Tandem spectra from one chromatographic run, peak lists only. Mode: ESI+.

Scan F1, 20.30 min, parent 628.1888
447.117 6
446.120 13
445.119 29
429.087 7
373.099 19
372.102 34
371.101 100
359.027 12
357.067 12
356.069 19
355.070 60
341.017 9
300.063 8
299.062 21
297.081 12
286.010 5
285.010 20
281.051 21
266.999 17
225.060 6
225.043 13
224.065 10
223.063 57
207.032 7
167.056 5
149.045 11
91.057 11
73.047 66

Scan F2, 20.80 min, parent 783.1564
783.165 18
414.269 10
413.267 52
394.302 24
393.297 100

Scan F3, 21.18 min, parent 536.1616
536.165 30
521.138 15
520.140 18
519.138 45
506.104 9
505.105 24
504.107 33
503.107 76
415.035 24
359.027 8
344.976 20
341.018 9
326.964 17
301.059 12
300.062 27
299.061 100
283.048 14
282.052 17
281.051 89
239.094 10
225.042 12
223.063 9
221.084 13
167.056 32
149.045 70
147.066 45
91.057 21
73.047 96

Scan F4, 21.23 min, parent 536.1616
536.164 44
521.135 18
520.138 24
519.137 56
506.104 9
505.106 32
504.107 44
503.107 98
416.036 10
415.036 27
359.027 10
344.977 18
326.966 16
301.059 17
300.062 22
299.061 93
283.048 13
282.051 25
281.051 98
225.043 11
223.063 14
221.084 18
167.056 32
150.045 10
149.045 91
147.066 64
91.057 21
73.047 100

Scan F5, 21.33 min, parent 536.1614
536.164 33
521.135 15
520.139 22
519.138 51
505.106 28
504.108 38
503.107 88
416.035 10
415.036 24
344.975 18
341.017 10
326.966 16
301.060 14
300.062 24
299.061 98
283.049 14
282.051 23
281.051 100
239.095 11
225.043 10
223.064 12
221.084 13
167.055 29
150.046 11
149.045 83
147.065 65
91.058 21
73.047 97

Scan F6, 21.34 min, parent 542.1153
542.121 100
540.159 16
523.137 18
508.103 12
507.104 39
506.105 24
303.056 19
302.061 20
301.061 30
300.061 15
299.061 10
285.045 12
284.050 11
283.048 21
282.051 13
151.042 11
149.045 17
147.065 15
74.047 12
73.047 19

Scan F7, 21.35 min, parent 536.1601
536.166 34
521.135 18
520.139 20
519.138 44
506.106 10
505.105 26
504.108 37
503.107 84
416.037 10
415.036 23
359.029 11
344.976 18
326.966 18
301.059 14
300.062 26
299.061 94
283.048 13
282.052 22
281.051 100
239.095 10
225.043 10
221.084 13
167.056 28
150.045 11
149.045 84
147.066 58
91.057 18
73.047 92

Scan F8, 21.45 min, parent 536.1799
521.136 16
520.139 23
519.138 48
505.105 25
504.107 43
503.107 87
416.037 9
415.035 23
359.029 16
344.975 21
341.018 9
326.966 15
301.060 14
300.062 26
299.062 98
283.048 12
282.051 24
281.051 91
239.093 11
225.043 10
223.063 10
221.085 13
167.055 34
149.045 75
148.067 9
147.066 55
91.057 17
73.047 100

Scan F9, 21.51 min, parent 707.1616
707.169 100
576.509 3
575.504 6
448.113 2
447.120 3
431.086 2
374.102 2
373.099 5
372.101 4
371.099 3
358.067 3
357.069 5
356.069 4
355.068 3
223.065 3
73.047 6

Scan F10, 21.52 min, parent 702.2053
702.212 13
575.502 10
447.119 20
446.122 27
445.119 66
430.091 10
429.088 33
373.099 19
372.101 37
371.101 100
360.029 11
359.028 34
357.068 15
356.070 26
355.070 92
341.018 16
299.062 28
297.082 18
285.011 14
281.051 23
266.999 14
225.043 10
224.066 9
223.064 54
167.055 10
149.045 14
91.058 15
73.047 47

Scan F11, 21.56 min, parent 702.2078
702.215 13
447.118 20
446.120 27
445.120 73
430.089 13
429.089 33
373.099 16
372.101 30
371.100 98
360.028 10
359.029 28
357.067 18
356.070 31
355.069 100
341.017 23
299.061 27
297.082 16
285.009 16
281.050 26
266.999 16
225.042 11
224.064 13
223.064 63
167.056 13
149.045 19
147.065 9
91.057 10
73.047 46

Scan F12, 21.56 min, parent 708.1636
708.169 100
706.208 1
448.118 2
447.119 2
446.121 1
432.092 1
431.089 1
375.095 2
374.099 2
373.098 3
372.102 2
371.101 1
361.027 1
359.065 1
358.069 3
357.068 3
356.069 2
355.069 2
343.016 1
299.079 1
283.050 1
281.051 1
266.998 1
225.061 2
224.063 2
223.064 2
149.044 1
73.046 3

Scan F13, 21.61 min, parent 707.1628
707.168 100
705.211 1
448.118 2
447.119 3
446.121 1
432.088 1
431.086 2
374.096 2
373.099 5
372.103 2
371.101 2
361.028 1
358.068 2
357.067 4
356.070 2
355.069 3
343.014 2
301.060 1
297.082 1
285.009 1
281.052 1
225.062 2
224.064 2
223.063 4
149.045 2
147.065 1
91.057 2
73.047 5

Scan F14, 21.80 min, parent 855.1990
855.205 100
853.247 6
852.247 6
817.206 2
505.109 2
448.118 2
447.121 4
446.122 3
445.119 3
441.296 2
431.087 4
430.089 2
429.089 3
374.099 3
373.099 8
372.103 5
371.102 7
361.026 2
358.065 3
357.068 10
356.071 7
355.070 9
342.019 2
341.015 2
297.082 2
223.064 3
73.047 3

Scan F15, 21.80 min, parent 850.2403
850.247 32
816.219 5
815.207 9
519.137 6
503.107 7
447.120 7
446.120 15
445.120 29
431.085 8
430.089 10
429.087 30
373.098 13
372.103 21
371.100 72
360.027 5
359.028 18
357.067 19
356.070 31
355.069 100
341.017 12
299.060 18
297.083 12
285.009 5
281.050 16
224.064 6
223.064 21
149.044 7
73.047 15

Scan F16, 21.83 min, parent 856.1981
856.206 100
854.245 4
853.248 6
818.209 2
448.121 2
447.118 2
441.298 2
431.087 2
374.095 2
373.099 4
372.102 2
371.103 3
358.068 3
357.067 5
356.070 4
355.070 5
281.053 2
223.066 2

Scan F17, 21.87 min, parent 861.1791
859.202 80
858.205 100
857.197 5
441.298 12

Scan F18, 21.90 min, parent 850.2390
850.247 30
817.211 7
816.214 7
815.214 9
519.140 7
503.107 6
447.117 8
446.121 12
445.120 31
431.088 5
430.089 11
429.088 24
373.098 11
372.102 21
371.101 62
360.028 6
359.028 16
357.067 18
356.070 28
355.070 100
341.017 15
299.061 15
297.083 10
285.009 7
281.051 17
223.064 23
149.045 6
73.047 16

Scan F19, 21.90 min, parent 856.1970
856.206 100
854.247 4
853.249 5
818.214 2
448.123 2
447.118 2
446.121 2
432.087 2
431.092 2
374.101 2
373.100 4
372.104 3
371.100 2
361.024 1
359.066 1
358.066 2
357.067 5
356.070 5
355.069 5
225.061 2
224.063 2
223.063 2
73.047 2

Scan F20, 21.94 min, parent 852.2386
852.247 29
850.248 31
817.211 7
816.209 9
815.213 11
519.138 8
447.119 9
446.122 13
445.121 33
431.087 8
430.090 12
429.089 25
373.099 15
372.101 24
371.101 62
359.029 14
357.068 20
356.070 37
355.070 100
341.018 16
299.062 13
297.083 14
281.051 17
223.064 31
167.056 8
149.045 11
147.066 7
73.047 20

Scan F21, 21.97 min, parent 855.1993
855.203 100
853.242 7
852.251 8
817.207 2
448.119 2
447.119 5
446.120 3
445.120 4
431.086 4
430.089 3
429.088 2
373.099 7
372.100 6
371.101 10
361.027 3
360.027 2
359.029 2
358.069 4
357.067 11
356.071 8
355.070 11
341.018 2
299.062 4
281.051 3
225.060 2
223.064 5
149.045 2
73.047 4

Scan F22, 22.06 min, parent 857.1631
855.205 100
441.297 5
357.069 6

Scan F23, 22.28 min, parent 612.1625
610.182 62
577.125 8
400.986 8
373.082 10
371.100 13
357.068 28
356.070 30
355.070 100
301.060 8
300.061 15
299.062 53
298.082 9
297.083 30
285.010 19
282.050 9
281.051 30
266.999 19
239.094 17
225.043 14
224.065 8
223.064 32
221.085 21
207.032 7
167.056 10
149.044 20
147.066 16
91.057 19
73.047 73

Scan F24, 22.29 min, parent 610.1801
610.183 95
577.128 11
418.995 11
416.037 6
400.985 8
373.082 14
371.100 10
357.067 19
356.070 34
355.069 100
300.061 13
299.061 42
298.081 7
297.082 21
285.011 16
282.052 7
281.051 32
266.999 19
239.095 20
225.043 14
223.063 18
222.085 6
221.084 22
167.056 13
149.045 21
147.065 12
91.058 18
73.047 71

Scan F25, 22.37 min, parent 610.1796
610.184 100
578.126 7
577.127 8
418.995 12
415.039 5
400.985 9
373.083 5
371.103 5
357.068 16
356.070 30
355.070 83
301.058 5
300.061 5
299.061 22
286.010 6
285.010 24
281.050 18
266.999 18
240.094 6
239.095 20
222.085 6
221.084 27
167.056 13
149.045 22
147.066 14
91.058 20
74.048 6
73.047 90

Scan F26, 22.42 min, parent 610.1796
610.183 100
578.122 5
577.129 8
418.995 12
415.037 7
400.985 10
373.083 5
357.068 16
356.071 28
355.069 83
301.060 5
300.063 6
299.061 24
286.008 5
285.009 23
281.051 15
266.999 16
240.093 5
239.095 21
225.044 4
222.085 6
221.084 25
167.056 11
149.045 24
147.066 17
91.057 15
74.047 5
73.047 83

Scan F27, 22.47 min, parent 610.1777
610.183 100
577.125 13
419.994 5
418.994 10
415.036 6
400.985 8
373.078 8
371.099 5
357.068 14
356.071 29
355.070 83
344.978 5
300.061 5
299.061 21
286.009 7
285.011 19
282.051 5
281.051 19
266.999 16
240.096 5
239.094 22
222.085 5
221.084 29
167.056 12
149.045 20
147.066 13
91.057 20
73.047 88

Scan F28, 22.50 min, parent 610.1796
610.184 100
579.131 4
578.124 7
577.124 8
418.995 7
415.038 6
400.984 11
373.079 5
357.068 14
356.070 25
355.070 76
344.975 4
300.062 6
299.061 19
285.009 21
281.051 14
266.999 17
240.096 4
239.095 21
222.084 5
221.084 27
167.055 11
150.046 4
149.045 21
147.066 17
91.057 21
74.048 4
73.047 84

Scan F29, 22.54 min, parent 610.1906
610.185 100
578.123 5
577.126 8
418.995 12
415.037 7
400.986 10
373.080 6
371.100 6
357.068 16
356.070 32
355.070 81
301.060 5
299.061 27
286.010 5
285.011 26
282.051 5
281.051 16
266.999 19
240.094 6
239.095 22
222.085 6
221.084 24
167.056 15
149.045 23
147.066 16
91.058 20
74.047 5
73.047 92

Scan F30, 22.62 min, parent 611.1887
611.185 67
579.127 6
577.132 11
418.995 12
415.039 7
400.983 15
373.081 7
358.071 5
357.069 23
356.071 38
355.070 100
344.975 7
300.064 8
299.062 26
286.008 7
285.009 25
281.053 16
267.999 6
266.999 23
240.096 10
239.095 27
222.085 8
221.085 26
167.055 18
149.045 21
147.066 18
91.057 25
73.047 94

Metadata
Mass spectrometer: impact II
Material: standard mixture of 134 endogenous metabolites
Dose: High concentration
Method: reversed-phase, positive mode
Run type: standard
Data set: MetaboLights MTBLS1572 - GNPS Comparison of Full-Scan, Data-Dependent, and Data-Independent Acquisition Modes in Liquid Chromatography-Mass Spectrometry Based Untargeted Metabolomics.
